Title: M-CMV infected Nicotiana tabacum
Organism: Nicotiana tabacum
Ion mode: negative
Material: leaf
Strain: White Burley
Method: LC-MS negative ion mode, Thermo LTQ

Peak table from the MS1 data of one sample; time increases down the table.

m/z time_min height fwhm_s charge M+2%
354.0 6.19 1.3e3 5 - -
783.9 6.19 1.2e3 6 1 -
878.8 6.19 1.0e3 2 - -
291.3 6.19 9.8e2 6 - -
892.2 6.19 9.4e2 4 - -
503.4 6.19 7.1e2 5 - -
749.7 6.19 6.7e2 4 - -
194.2 6.19 6.4e2 5 - -
849.3 6.19 4.1e3 6 - -
912.5 6.19 2.7e3 4 - -
651.7 6.19 2.6e3 4 - -
420.8 6.19 1.8e3 3 - -
731.0 6.19 1.5e3 7 - -
634.0 6.19 1.3e3 6 - -
566.8 6.19 1.1e3 4 - -
670.5 6.19 1.1e3 9 - -
494.5 6.19 1.0e3 4 - -
449.4 6.19 5.5e2 4 - -
681.7 6.20 3.5e3 10 - -
776.0 6.20 2.7e3 3 - -
894.7 6.20 1.3e3 4 - -
896.3 6.20 1.2e3 5 1 -
978.8 6.20 5.6e2 5 - -
947.8 6.20 5.6e2 5 - -
636.4 6.21 2.8e3 3 - -
780.6 6.21 2.1e3 8 - -
381.4 6.21 2.1e3 4 - -
505.5 6.21 1.5e3 10 - -
856.6 6.21 1.3e3 6 - -
802.9 6.21 1.1e3 6 - -
491.3 6.21 8.6e2 2 - -
567.8 6.21 8.4e2 5 - -
628.6 6.21 7.9e2 4 - -
215.3 6.21 7.8e2 4 - -
487.7 6.21 7.4e2 3 - -
804.6 6.22 3.4e3 4 - -
676.5 6.22 2.7e3 4 - -
684.9 6.22 1.5e3 3 - -
957.0 6.22 9.6e2 3 - -
756.8 6.22 9.3e2 5 - -
750.7 6.22 8.0e2 3 - -
919.9 6.22 6.7e2 3 - -
106.8 6.22 5.3e3 4 - -
747.6 6.22 4.1e3 4 - -
733.8 6.22 3.9e3 2 - -
888.9 6.22 3.4e3 3 - -
837.3 6.22 3.3e3 2 - -
349.5 6.22 3.1e3 3 - -
636.8 6.22 3.0e3 2 - -
668.6 6.22 3.0e3 8 - -
714.6 6.22 3.0e3 5 - -
642.6 6.22 2.9e3 3 - -
935.3 6.22 2.8e3 7 - -
797.7 6.22 2.6e3 7 - -
773.1 6.22 2.4e3 7 - -
779.5 6.22 2.4e3 6 - -
740.5 6.22 2.1e3 3 - -
890.4 6.22 1.9e3 3 - -
585.0 6.22 1.8e3 3 - -
947.0 6.22 1.8e3 2 - -
685.6 6.22 1.7e3 3 - -
301.3 6.22 1.6e3 4 - -
880.7 6.22 1.5e3 3 - -
365.3 6.22 1.5e3 3 - -
881.9 6.22 1.4e3 4 - -
757.5 6.22 1.4e3 3 - -
168.1 6.22 1.4e3 19 - -
501.5 6.22 1.4e3 3 - -
678.4 6.22 1.4e3 4 - -
787.8 6.22 1.1e3 3 - -
958.1 6.22 1.1e3 2 - -
937.4 6.22 1.0e3 5 - -
948.6 6.22 9.5e2 4 - -
902.6 6.22 8.8e2 11 - -
154.1 6.22 7.9e2 6 - -
683.7 6.22 6.1e2 6 - -
391.2 6.23 4.1e3 3 - -
863.2 6.23 4.1e3 10 - -
776.7 6.23 3.8e3 3 - -
841.6 6.23 3.6e3 5 1 -
732.7 6.23 3.6e3 29 - -
325.4 6.23 2.4e3 2 - -
609.3 6.23 2.2e3 3 - -
697.8 6.23 2.1e3 4 1 -
907.4 6.23 2.1e3 4 - -
713.8 6.23 1.8e3 4 - -
462.5 6.23 1.7e3 3 - -
770.8 6.23 1.5e3 3 - -
949.9 6.23 1.3e3 3 - -
429.1 6.23 1.1e3 4 - -
392.5 6.23 1.0e3 5 - -
323.4 6.23 9.9e2 5 - -
737.6 6.23 7.7e2 6 - -
995.5 6.23 6.9e2 4 - -
415.3 6.23 6.9e2 4 - -
601.5 6.23 6.1e2 4 - -
407.7 6.23 5.7e2 5 - -
887.8 6.24 3.6e3 3 - -
868.8 6.24 2.6e3 4 - -
943.8 6.24 2.2e3 6 1 -
753.7 6.24 1.8e3 5 - -
751.6 6.24 1.5e3 5 - -
895.3 6.24 1.2e3 2 - -
691.4 6.24 1.2e3 5 1 -
607.7 6.24 1.2e3 1 - -
909.3 6.24 9.4e2 1 - -
730.8 6.24 9.0e2 5 - -
523.3 6.24 9.0e2 3 - -
496.6 6.24 8.0e2 3 - -
799.7 6.24 7.7e2 4 - -
811.8 6.24 7.1e2 3 - -
840.7 6.24 6.2e2 3 - -
494.7 6.24 5.7e2 4 - -
931.2 6.25 1.8e3 4 - -
696.8 6.25 1.3e3 5 - -
867.9 6.25 1.3e3 4 - -
513.4 6.25 9.2e2 5 - -
971.4 6.25 8.6e2 4 - -
944.2 6.25 8.1e2 4 - -
967.5 6.25 6.8e2 2 - -
296.5 6.25 6.7e2 4 - -
929.8 6.25 3.9e3 7 1 -
843.8 6.25 2.5e3 3 - -
716.9 6.25 2.1e3 5 - -
894.0 6.25 1.8e3 4 - -
178.3 6.25 1.7e3 9 - -
172.3 6.25 1.5e3 8 - -
936.5 6.25 1.4e3 3 - -
953.2 6.25 8.4e2 5 - -
929.3 6.26 3.1e3 4 - -
951.6 6.26 1.7e3 2 - -
160.2 6.26 1.4e3 6 - -
188.1 6.26 1.1e3 12 - -
854.3 6.26 7.1e2 5 - -
882.5 6.26 5.8e2 3 - -
312.6 6.26 5.5e2 6 - -
103.0 6.27 3.2e3 29 - -
265.1 6.27 1.1e3 7 - -
836.9 6.27 6.6e2 3 - -
175.1 6.28 1.7e3 8 - -
220.2 6.28 7.5e2 18 - -
208.2 6.28 6.3e2 6 - -
904.0 6.29 1.4e3 2 - -
209.1 6.30 8.0e2 14 - -
372.0 6.30 1.5e3 4 - -
370.8 6.30 1.2e3 6 - -
267.0 6.30 7.5e2 7 - -
354.9 6.30 6.0e2 5 - -
417.0 6.30 6.0e2 6 - -
252.1 6.30 5.4e2 3 - -
242.9 6.31 3.0e3 7 - -
400.9 6.31 2.5e3 5 1 -
303.3 6.31 8.6e2 9 - -
228.9 6.32 3.3e3 10 - -
191.1 6.32 1.2e3 21 - -
286.8 6.32 9.5e2 6 - -
295.3 6.32 8.4e2 11 - -
250.9 6.33 2.0e3 10 - -
264.2 6.33 7.2e2 16 - -
506.9 6.33 6.9e2 6 - -
386.7 6.33 5.6e2 6 - -
356.8 6.34 1.7e3 8 - -
440.6 6.34 1.0e3 5 - -
128.1 6.34 8.6e2 26 - -
350.6 6.34 6.8e2 6 - -
400.1 6.34 6.0e2 8 - -
364.8 6.34 5.5e2 14 - -
484.5 6.35 8.9e2 3 - -
418.0 6.35 5.3e2 5 - -
114.1 6.36 1.4e3 22 - -
198.1 6.36 1.1e3 19 - -
378.6 6.36 6.7e2 9 - -
313.1 6.36 5.6e2 12 - -
252.4 6.36 5.8e2 9 - -
104.1 6.37 1.7e3 33 - -
118.1 6.37 1.2e3 30 - -
272.7 6.37 1.1e3 11 - -
142.1 6.37 7.7e2 21 - -
247.0 6.37 5.3e2 17 - -
206.9 6.38 1.6e3 17 - -
300.3 6.38 5.3e2 3 - -
418.8 6.38 5.3e2 5 - -
146.0 6.39 3.4e3 18 - -
231.0 6.40 7.9e2 29 - -
282.4 6.41 9.6e2 5 - -
323.0 6.41 5.9e2 5 - -
337.4 6.41 5.8e2 4 - -
236.3 6.41 7.0e2 5 - -
398.7 6.41 5.3e2 6 - -
266.5 6.42 5.8e2 3 - -
86.2 6.43 9.2e2 16 - -
371.9 6.43 7.6e2 5 - -
206.3 6.46 7.9e2 7 - -
160.2 6.46 9.0e2 18 - -
212.1 6.46 7.6e2 32 - -
176.1 6.47 6.0e2 13 - -
266.9 6.48 7.6e2 11 - -
278.5 6.49 7.4e2 6 - -
244.9 6.50 6.7e2 20 - -
258.7 6.52 6.5e2 15 - -
98.1 6.53 1.1e3 20 - -
96.2 6.53 1.1e3 10 - -
90.2 6.55 3.0e3 24 - -
222.2 6.58 8.4e2 6 - -
236.7 6.60 1.4e3 26 - -
86.4 6.61 1.6e3 9 - -
192.9 6.64 1.3e3 27 - -
192.2 6.66 7.7e2 26 - -
96.3 6.66 1.5e3 5 - -
236.2 6.66 8.0e2 4 - -
278.4 6.67 5.4e2 12 - -
111.2 6.80 1.3e3 5 - -
178.3 6.86 1.6e3 10 - -
222.1 6.96 6.6e2 20 - -
178.3 6.98 8.7e2 5 - -
96.2 7.06 5.8e2 9 - -
317.7 7.25 5.3e2 28 - -
160.4 7.27 8.9e2 3 - -
96.2 7.27 7.3e2 9 - -
222.0 7.29 9.3e2 4 - -
